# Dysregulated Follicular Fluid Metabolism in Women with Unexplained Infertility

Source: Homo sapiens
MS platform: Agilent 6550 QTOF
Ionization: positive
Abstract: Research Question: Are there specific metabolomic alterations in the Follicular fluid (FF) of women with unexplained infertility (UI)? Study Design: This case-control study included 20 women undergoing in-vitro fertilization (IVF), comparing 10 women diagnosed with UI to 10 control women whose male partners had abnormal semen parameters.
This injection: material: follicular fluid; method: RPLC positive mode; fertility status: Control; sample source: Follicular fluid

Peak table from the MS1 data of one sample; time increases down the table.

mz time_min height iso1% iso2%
134.0689 18.90 3.2e2 - -
173.0494 18.95 1.5e3 - -
164.0433 18.95 6.3e2 - -
205.0424 18.95 6.0e2 - -
102.9683 18.95 4.6e2 - -
103.0371 18.95 3.3e2 - -
131.9846 18.98 6.0e2 - -
194.8566 18.98 5.3e2 - -
138.9871 18.98 4.9e2 - -
213.1073 18.98 4.2e2 - -
160.0950 18.98 3.8e2 - -
230.0971 18.98 3.5e2 - -
280.9072 18.98 3.2e2 - -
140.9609 18.98 3.0e2 - -
146.0589 19.02 1.0e3 - -
320.8951 19.02 7.6e2 - -
164.9253 19.02 6.9e2 - -
123.1147 19.02 6.5e2 - -
304.9062 19.02 5.7e2 - -
115.9563 19.02 3.5e2 - -
187.9720 19.02 3.1e2 - -
424.6733 19.02 3.1e2 - -
196.0685 19.02 2.5e2 - -
135.0473 19.06 3.6e3 - -
120.0490 19.06 1.2e3 - -
201.0717 19.06 7.2e2 - -
188.0653 19.06 6.8e2 - -
201.0982 19.06 5.3e2 - -
191.1022 19.06 4.8e2 - -
195.0044 19.06 4.4e2 - -
166.0840 19.06 3.5e2 - -
185.0262 19.06 3.5e2 - -
199.0881 19.11 8.1e2 - -
254.8953 19.11 7.6e2 - -
190.0667 19.11 5.1e2 - -
135.9667 19.11 4.8e2 - -
290.9897 19.11 4.2e2 - -
160.9713 19.11 4.0e2 - -
256.0464 19.11 3.8e2 - -
216.0607 19.11 3.6e2 - -
428.8343 19.11 3.0e2 - -
231.0815 19.16 5.7e2 - -
155.0677 19.16 5.1e2 - -
254.0848 19.16 4.9e2 - -
100.9552 19.16 4.4e2 - -
269.0599 19.16 3.5e2 - -
148.0009 19.20 5.4e2 - -
241.0083 19.20 5.3e2 - -
300.8277 19.20 5.0e2 - -
136.9932 19.20 4.6e2 - -
360.9294 19.20 4.5e2 - -
279.2279 19.20 3.9e2 - -
213.0766 19.20 3.8e2 - -
147.0520 19.24 1.4e3 - -
197.0277 19.24 1.3e3 - -
112.9668 19.24 1.0e3 - -
174.1090 19.24 5.5e2 - -
358.8720 19.24 3.7e2 - -
210.0739 19.24 3.5e2 - -
115.9785 19.24 3.4e2 - -
253.0124 19.29 7.0e2 - -
302.8245 19.29 5.7e2 - -
102.9685 19.29 4.6e2 - -
158.0707 19.33 6.1e2 - -
161.0683 19.33 6.1e2 - -
245.0982 19.33 5.9e2 - -
106.0635 19.33 4.9e2 - -
246.0741 19.33 4.6e2 - -
143.9566 19.33 3.8e2 - -
175.1124 19.33 3.5e2 - -
207.0589 19.36 6.1e2 - -
242.8693 19.36 5.2e2 - -
123.0176 19.36 4.2e2 - -
251.0869 19.36 3.8e2 - -
163.0500 19.38 4.1e3 - -
161.0542 19.38 1.1e3 - -
148.0389 19.38 8.8e2 - -
156.0993 19.38 7.1e2 - -
219.0952 19.38 6.1e2 - -
133.0617 19.38 4.1e2 - -
169.0135 19.38 4.0e2 - -
216.0243 19.38 4.0e2 - -
145.9992 19.38 3.6e2 - -
318.0076 19.38 3.5e2 - -
119.9866 19.38 3.4e2 - -
253.2133 19.38 2.8e2 - -
128.0572 19.40 1.3e3 - -
197.0768 19.40 5.5e2 - -
158.0137 19.40 5.4e2 - -
100.5310 19.40 4.8e2 - -
219.1123 19.40 4.8e2 - -
267.0774 19.40 4.5e2 - -
170.9918 19.40 4.3e2 - -
179.1397 19.40 3.7e2 - -
312.7709 19.40 2.9e2 - -
133.0164 19.40 2.7e2 - -
172.0021 19.41 1.1e3 - -
192.9273 19.41 7.0e2 - -
227.0125 19.41 5.6e2 - -
190.0458 19.41 4.3e2 - -
